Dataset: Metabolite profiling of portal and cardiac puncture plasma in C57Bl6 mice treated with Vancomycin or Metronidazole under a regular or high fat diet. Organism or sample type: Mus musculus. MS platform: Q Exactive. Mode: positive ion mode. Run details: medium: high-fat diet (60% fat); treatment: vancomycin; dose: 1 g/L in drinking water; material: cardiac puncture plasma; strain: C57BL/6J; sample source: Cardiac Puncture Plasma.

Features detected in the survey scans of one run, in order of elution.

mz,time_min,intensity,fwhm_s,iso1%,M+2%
79.021,11.39,3.1e6,3,-,-
75.099,11.47,5.0e5,10,1,-
171.148,11.49,5.9e5,10,-,-
118.085,11.52,2.2e5,9,-,-
357.247,11.53,6.1e5,6,-,-
179.127,11.54,1.8e6,5,20,-
146.164,11.55,2.7e6,132,8,-
167.012,11.55,8.6e5,20,-,-
102.127,11.55,2.5e6,25,-,-
125.986,11.59,7.4e5,2,-,-
128.070,11.62,2.0e5,27,-,-
79.021,11.63,2.9e6,1,-,-
75.099,11.64,3.9e5,1,-,-
171.148,11.65,5.4e5,3,-,-
167.012,11.72,7.6e5,6,-,-
118.085,11.72,2.1e5,25,-,-
79.021,11.75,3.0e6,4,-,-
185.127,11.77,4.1e5,5,17,-
171.148,11.78,6.0e5,10,-,-
75.099,11.79,4.2e5,2,-,-
79.021,11.81,2.8e6,3,-,-
240.179,11.83,2.2e5,388,-,-
79.021,11.85,2.9e6,2,-,-
163.132,11.91,7.3e5,22,-,-
167.012,11.97,7.9e5,20,-,-
171.148,11.97,5.8e5,11,-,-
75.099,11.97,4.4e5,1,-,-
79.021,11.98,2.9e6,2,-,-
79.021,12.02,2.8e6,2,-,-
79.021,12.07,2.8e6,1,-,-
163.132,12.07,7.1e5,10,-,-
171.148,12.07,5.6e5,2,-,-
79.021,12.08,3.0e6,4,-,-
128.070,12.16,1.8e5,5,-,-
102.127,12.18,2.6e6,11,-,-
167.012,12.18,7.8e5,13,-,-
163.132,12.21,7.1e5,3,-,-
102.127,12.21,2.4e6,6,-,-
79.021,12.26,3.0e6,6,-,-
79.021,12.28,2.8e6,1,-,-
163.132,12.30,6.8e5,17,-,-
102.127,12.31,2.4e6,4,-,-
132.101,12.31,2.1e5,54,-,-
171.148,12.33,6.1e5,7,-,-
128.070,12.33,1.8e5,4,-,-
167.012,12.35,6.9e5,2,-,-
128.070,12.37,1.8e5,9,-,-
75.099,12.39,4.5e5,2,-,-
144.981,12.39,2.9e5,13,-,-
171.148,12.41,5.7e5,4,-,-
75.099,12.45,4.5e5,2,-,-
171.148,12.49,5.5e5,5,-,-
163.132,12.54,7.2e5,6,-,-
167.012,12.54,7.1e5,21,-,-
79.021,12.55,3.0e6,3,-,-
171.148,12.56,5.3e5,1,-,-
79.021,12.65,2.9e6,1,-,-
171.148,12.66,5.6e5,8,-,-
79.021,12.70,2.8e6,3,-,-
135.101,12.72,2.3e5,26,-,-
128.070,12.72,1.8e5,2,-,-
79.021,12.75,2.8e6,4,-,-
79.021,12.80,3.0e6,1,-,-
102.127,12.80,2.4e6,2,-,-
100.075,12.80,2.1e5,41,-,-
182.984,12.82,1.1e6,81,-,-
128.070,12.82,1.8e5,6,-,-
79.021,12.86,2.6e6,2,-,-
79.021,12.87,2.9e6,3,-,-
128.070,12.90,1.8e5,7,-,-
79.021,12.91,2.8e6,2,-,-
163.132,12.91,7.0e5,20,-,-
79.021,12.97,3.0e6,2,-,-
102.127,12.97,2.5e6,3,-,-
135.101,13.00,2.3e5,29,-,-
102.127,13.01,2.5e6,1,-,-
128.070,13.02,2.0e5,23,-,-
167.012,13.03,7.1e5,19,-,-
79.021,13.05,2.9e6,3,-,-
132.101,13.06,2.0e5,4,-,-
79.021,13.11,2.8e6,3,-,-
167.012,13.13,6.7e5,7,-,-
171.148,13.13,5.9e5,21,-,-
79.021,13.14,2.4e6,1,-,-
171.148,13.16,5.3e5,2,-,-
79.021,13.16,2.6e6,2,-,-
132.101,13.16,2.1e5,79,11,-
79.021,13.18,2.7e6,4,-,-
144.981,13.22,2.9e5,29,-,-
171.148,13.22,5.3e5,4,-,-
171.148,13.24,5.3e5,1,-,-
79.021,13.26,2.6e6,4,-,-
167.012,13.26,6.3e5,8,-,-
100.075,13.32,2.0e5,24,7,-
79.021,13.34,2.6e6,3,-,-
75.100,13.35,4.0e5,1,-,-
79.021,13.37,2.4e6,1,-,-
79.021,13.38,2.4e6,2,-,-
171.148,13.39,5.5e5,2,-,-
79.021,13.41,2.5e6,1,-,-
79.021,13.42,2.6e6,3,-,-
102.127,13.42,2.3e6,8,-,-
167.012,13.42,6.6e5,7,-,-
182.984,13.44,1.1e6,30,-,-
100.075,13.45,1.9e5,30,9,-
79.021,13.46,2.6e6,2,-,-
128.070,13.49,1.9e5,8,-,-
163.132,13.50,7.4e5,43,-,-
79.021,13.50,2.6e6,3,-,-
171.148,13.54,5.4e5,15,-,-
79.021,13.57,2.6e6,3,-,-
144.981,13.57,3.1e5,27,-,-
167.012,13.58,6.5e5,17,-,-
79.021,13.60,2.6e6,2,-,-
75.099,13.60,4.2e5,6,-,-
79.021,13.65,2.2e6,2,-,-
171.148,13.68,5.3e5,7,-,-
79.021,13.69,2.4e6,3,-,-
146.164,13.71,1.0e6,94,-,-
102.127,13.73,2.4e6,15,-,-
79.021,13.75,2.2e6,2,-,-
129.101,13.83,4.6e5,3,7,-
167.012,13.85,6.8e5,21,-,-
75.099,13.85,4.1e5,4,-,-
163.132,13.85,7.6e5,73,-,-
129.101,13.85,4.4e5,2,-,-
171.148,13.86,5.7e5,13,-,-
79.021,13.90,2.4e6,6,-,-
144.981,13.92,3.1e5,19,-,-
75.099,13.97,3.6e5,1,-,-
128.070,13.97,1.8e5,44,-,-
79.021,13.98,2.3e6,1,-,-
75.099,14.00,4.2e5,2,-,-
79.021,14.01,2.4e6,4,-,-
79.021,14.05,2.3e6,3,-,-
144.981,14.06,3.0e5,6,-,-
79.021,14.10,2.3e6,3,-,-
171.148,14.11,5.5e5,8,-,-
171.148,14.13,5.6e5,2,-,-
79.021,14.14,2.3e6,6,-,-
135.101,14.22,2.4e5,67,-,-
75.099,14.22,4.2e5,3,-,-
167.012,14.24,6.4e5,9,-,-
79.021,14.28,2.4e6,5,-,-
167.012,14.28,6.3e5,12,-,-
125.985,14.29,7.6e5,24,-,-
79.021,14.29,2.2e6,2,-,-
79.021,14.32,2.3e6,2,-,-
102.127,14.33,2.3e6,4,-,-
102.127,14.38,2.2e6,2,-,-
144.981,14.44,3.1e5,9,-,-
79.021,14.48,2.2e6,1,-,-
79.021,14.52,2.0e6,2,-,-
167.012,14.54,7.1e5,9,-,-
171.148,14.54,5.2e5,11,-,-
79.021,14.57,2.0e6,1,-,-
79.021,14.62,2.2e6,1,-,-
167.012,14.62,6.0e5,3,-,-
79.021,14.65,2.1e6,7,-,-
167.012,14.69,5.9e5,4,-,-
125.985,14.69,7.3e5,24,-,-
167.012,14.71,6.7e5,4,-,-
171.148,14.72,5.1e5,2,-,-
102.127,14.74,2.3e6,8,-,-
128.070,14.80,1.8e5,33,-,-
143.153,14.83,2.2e5,84,-,-
75.100,14.83,4.0e5,1,-,-
259.145,14.85,2.0e5,262,-,-
128.070,14.85,1.8e5,4,-,-
182.984,14.88,1.4e6,153,-,-
167.012,14.88,6.1e5,8,-,-
102.127,14.89,2.3e6,27,-,-
79.021,14.89,2.1e6,7,-,-
163.132,14.92,6.7e5,4,-,-
171.148,14.95,5.2e5,23,-,-
100.075,14.96,1.8e5,27,-,-
79.021,15.00,2.0e6,3,-,-
132.101,15.01,2.2e5,39,-,-
125.985,15.07,7.4e5,27,-,-
167.012,15.07,6.3e5,16,-,-
79.021,15.12,2.0e6,8,-,-
135.101,15.16,2.4e5,58,-,-
128.070,15.16,1.9e5,36,9,-
171.148,15.19,5.1e5,8,-,-
167.012,15.23,5.8e5,5,-,-
206.151,15.24,3.2e5,12,21,-
167.012,15.26,6.1e5,2,-,-
79.021,15.29,2.0e6,4,-,-
171.148,15.31,5.2e5,8,-,-
167.012,15.35,6.1e5,4,-,-
144.981,15.35,3.5e5,52,-,-
79.021,15.38,2.0e6,2,-,-
79.021,15.41,2.1e6,2,-,-
102.127,15.46,2.4e6,32,-,-
167.012,15.46,6.6e5,14,-,-
144.981,15.46,3.2e5,4,-,-
79.021,15.46,2.0e6,6,-,-
171.148,15.47,5.1e5,5,-,-
163.132,15.52,7.5e5,57,-,-
79.021,15.63,1.9e6,5,-,-
128.070,15.67,1.8e5,8,-,-
79.021,15.70,2.0e6,6,-,-
102.127,15.74,2.1e6,2,-,-
167.012,15.76,7.0e5,10,-,-
144.981,15.77,3.2e5,25,-,-
79.021,15.84,1.8e6,3,-,-
79.021,15.94,1.7e6,1,-,-
144.981,15.98,3.2e5,5,-,-
